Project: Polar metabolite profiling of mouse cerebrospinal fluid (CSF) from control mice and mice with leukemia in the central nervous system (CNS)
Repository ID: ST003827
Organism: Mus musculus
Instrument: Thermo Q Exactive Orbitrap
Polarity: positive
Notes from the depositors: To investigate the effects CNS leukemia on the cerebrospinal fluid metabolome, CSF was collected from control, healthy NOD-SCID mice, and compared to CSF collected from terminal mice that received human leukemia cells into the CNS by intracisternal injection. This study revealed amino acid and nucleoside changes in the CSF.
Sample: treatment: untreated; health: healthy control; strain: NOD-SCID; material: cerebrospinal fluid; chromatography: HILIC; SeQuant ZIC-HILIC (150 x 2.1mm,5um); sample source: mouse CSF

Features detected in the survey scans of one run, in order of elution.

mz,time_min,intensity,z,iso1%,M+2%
85.039,2.51,4.4e5,-,-,-
255.133,2.51,4.2e5,-,-,-
155.106,2.51,3.9e5,-,-,-
228.086,2.54,2.2e6,-,-,-
136.063,2.54,1.3e6,-,-,-
272.104,2.54,1.1e6,-,-,-
316.149,2.54,7.8e5,-,-,-
150.055,2.54,6.3e5,-,-,-
156.102,2.54,6.0e5,-,-,-
193.078,2.54,5.8e5,-,-,-
181.026,2.54,5.0e5,-,-,-
287.159,2.54,4.9e5,-,-,-
167.024,2.54,4.4e5,-,-,-
287.123,2.54,4.1e5,-,-,-
456.245,2.54,3.4e5,-,-,-
172.096,2.57,2.9e6,1,10,-
123.091,2.57,2.4e6,-,-,-
289.186,2.57,1.3e6,-,-,-
189.098,2.57,9.9e5,-,-,-
266.063,2.57,7.9e5,-,-,-
254.149,2.57,7.7e5,-,-,-
276.133,2.57,6.2e5,-,-,-
227.139,2.57,4.4e5,-,-,-
234.133,2.57,4.3e5,-,-,-
284.104,2.57,2.8e5,-,-,-
380.225,2.57,2.8e5,-,-,-
172.133,2.59,1.9e6,-,-,-
218.150,2.59,7.3e5,-,-,-
119.060,2.59,4.0e5,-,-,-
343.197,2.59,3.4e5,-,-,-
244.154,2.59,3.2e5,-,-,-
373.207,2.59,2.9e5,-,-,-
355.233,2.59,2.8e5,-,-,-
138.091,2.62,2.7e6,-,-,-
188.091,2.62,2.2e6,-,-,-
217.118,2.62,1.1e6,-,-,-
219.109,2.62,8.1e5,-,-,-
273.130,2.62,6.8e5,-,-,-
266.149,2.62,6.5e5,-,-,-
148.087,2.62,6.5e5,-,-,-
114.066,2.62,6.4e5,-,-,-
459.292,2.62,6.3e5,-,-,-
350.214,2.62,5.3e5,-,-,-
230.138,2.62,5.1e5,-,-,-
260.149,2.62,4.9e5,-,-,-
339.202,2.62,4.6e5,-,-,-
254.159,2.62,3.5e5,-,-,-
308.160,2.62,3.4e5,-,-,-
175.086,2.62,3.2e5,-,-,-
156.138,2.65,2.8e6,1,14,-
273.144,2.65,2.1e6,1,18,-
157.072,2.65,1.6e6,-,-,-
173.092,2.65,1.6e6,-,-,-
270.144,2.65,1.5e6,-,-,-
111.044,2.65,1.3e6,-,-,-
214.118,2.65,1.1e6,-,-,-
269.112,2.65,1.1e6,-,-,-
239.138,2.65,1.0e6,-,-,-
155.118,2.65,9.3e5,-,-,-
187.082,2.65,9.0e5,-,-,-
318.201,2.65,8.7e5,-,-,-
127.050,2.65,8.3e5,-,-,-
284.160,2.65,7.2e5,-,-,-
241.137,2.65,7.0e5,-,-,-
260.124,2.65,6.8e5,-,-,-
183.113,2.65,6.5e5,-,-,-
315.227,2.65,6.4e5,-,-,-
126.074,2.65,6.3e5,-,-,-
274.139,2.65,5.3e5,-,-,-
272.148,2.65,4.9e5,-,-,-
253.081,2.65,4.8e5,-,-,-
398.128,2.65,4.3e5,-,-,-
401.238,2.65,4.3e5,-,-,-
294.213,2.65,4.3e5,-,-,-
116.107,2.65,4.1e5,-,-,-
184.181,2.65,4.0e5,-,-,-
208.206,2.65,3.8e5,-,-,-
253.191,2.65,3.7e5,-,-,-
384.771,2.65,3.1e5,-,-,-
258.096,2.65,3.0e5,-,-,-
126.091,2.65,2.8e5,-,-,-
157.170,2.65,2.7e5,-,-,-
279.097,2.67,9.7e5,-,-,-
227.055,2.67,7.5e5,-,-,-
296.160,2.67,5.9e5,-,-,-
198.112,2.67,5.5e5,-,-,-
290.159,2.67,5.1e5,-,-,-
259.176,2.67,4.9e5,-,-,-
335.217,2.67,4.5e5,-,-,-
476.996,2.67,2.8e5,-,-,-
110.060,2.70,1.6e6,-,-,-
165.048,2.70,1.4e6,-,-,-
213.123,2.70,9.5e5,-,-,-
196.154,2.70,8.7e5,-,-,-
248.160,2.70,7.8e5,-,-,-
234.206,2.70,3.7e5,-,-,-
196.096,2.70,3.2e5,-,-,-
336.212,2.70,2.7e5,-,-,-
285.191,2.73,1.3e6,-,-,-
291.154,2.73,1.2e6,-,-,-
89.060,2.73,1.2e6,-,-,-
256.073,2.73,7.3e5,-,-,-
457.264,2.73,5.7e5,-,-,-
319.186,2.73,3.6e5,-,-,-
157.133,2.73,3.4e5,-,-,-
118.012,2.73,3.1e5,-,-,-
283.092,2.75,9.4e5,-,-,-
268.128,2.75,6.0e5,-,-,-
127.039,2.75,5.5e5,-,-,-
247.128,2.75,5.0e5,-,-,-
169.049,2.75,3.7e5,-,-,-
183.101,2.75,2.8e5,-,-,-
387.223,2.75,2.6e5,-,-,-
206.138,2.78,1.5e6,-,-,-
170.044,2.78,4.2e5,-,-,-
149.023,2.78,4.0e5,-,-,-
212.139,2.78,3.2e5,-,-,-
203.102,2.81,1.2e6,-,-,-
140.034,2.81,1.0e6,-,-,-
241.117,2.81,1.0e6,-,-,-
131.081,2.81,9.7e5,-,-,-
150.102,2.81,8.1e5,-,-,-
299.087,2.81,4.1e5,-,-,-
331.197,2.81,3.9e5,-,-,-
185.128,2.81,3.5e5,-,-,-
192.086,2.81,3.1e5,-,-,-
229.104,2.81,2.6e5,-,-,-
171.076,2.83,1.9e6,-,-,-
366.074,2.83,1.6e6,-,-,-
252.134,2.83,7.6e5,-,-,-
139.050,2.83,7.0e5,-,-,-
238.111,2.83,6.8e5,-,-,-
568.991,2.83,5.4e5,-,-,-
264.143,2.83,5.3e5,-,-,-
124.063,2.83,5.3e5,-,-,-
182.044,2.83,5.1e5,-,-,-
256.165,2.83,4.8e5,-,-,-
235.107,2.83,4.3e5,-,-,-
306.144,2.83,4.3e5,-,-,-
355.162,2.83,4.2e5,-,-,-
279.144,2.83,4.1e5,-,-,-
228.123,2.83,4.1e5,-,-,-
188.128,2.83,3.7e5,-,-,-
152.082,2.83,3.5e5,-,-,-
317.170,2.83,3.0e5,-,-,-
265.175,2.86,1.9e6,-,-,-
133.076,2.86,9.4e5,-,-,-
109.076,2.86,9.2e5,-,-,-
314.170,2.86,5.5e5,-,-,-
295.185,2.86,5.0e5,-,-,-
205.097,2.86,3.5e5,-,-,-
304.175,2.86,3.2e5,-,-,-
246.133,2.89,6.4e5,-,-,-
172.108,2.89,2.7e5,-,-,-
118.086,2.91,2.8e6,-,-,-
230.149,2.91,2.8e6,1,14,-
157.060,2.91,1.5e6,-,-,-
75.100,2.91,1.3e6,-,-,-
262.154,2.91,1.2e6,-,-,-
431.036,2.91,8.7e5,-,-,-
182.092,2.91,7.6e5,-,-,-
155.074,2.91,5.9e5,-,-,-
227.127,2.91,4.6e5,-,-,-
197.044,2.91,4.5e5,-,-,-
122.060,2.91,4.1e5,-,-,-
167.100,2.91,3.8e5,-,-,-
325.186,2.91,3.4e5,-,-,-
327.118,2.91,3.3e5,-,-,-
218.175,2.91,3.3e5,-,-,-
159.149,2.91,2.3e5,-,-,-
107.060,2.94,6.3e5,-,-,-
160.042,2.94,6.0e5,-,-,-
198.066,2.94,5.7e5,-,-,-
268.960,2.94,4.6e5,-,-,-
306.165,2.94,2.9e5,-,-,-
210.076,2.97,1.7e6,-,-,-
140.070,2.97,1.5e6,-,-,-
280.175,2.97,1.1e6,-,-,-
174.112,2.97,8.1e5,-,-,-
323.086,2.97,7.6e5,-,-,-
267.118,2.97,5.5e5,-,-,-
154.097,2.97,5.4e5,-,-,-
275.159,2.97,3.7e5,-,-,-
318.165,2.99,2.1e6,-,-,-
211.107,2.99,1.3e6,-,-,-
250.092,2.99,1.3e6,-,-,-
203.139,2.99,1.0e6,-,-,-
363.223,2.99,9.8e5,-,-,-
178.097,2.99,8.6e5,-,-,-
179.081,2.99,8.6e5,-,-,-
332.181,2.99,8.5e5,-,-,-
128.051,2.99,8.2e5,-,-,-
340.147,2.99,7.3e5,-,-,-
108.068,2.99,7.2e5,-,-,-
302.170,2.99,7.2e5,-,-,-
175.096,2.99,7.1e5,-,-,-
232.201,2.99,6.5e5,-,-,-
264.107,2.99,6.3e5,-,-,-
112.112,2.99,6.0e5,-,-,-
232.117,2.99,5.8e5,-,-,-
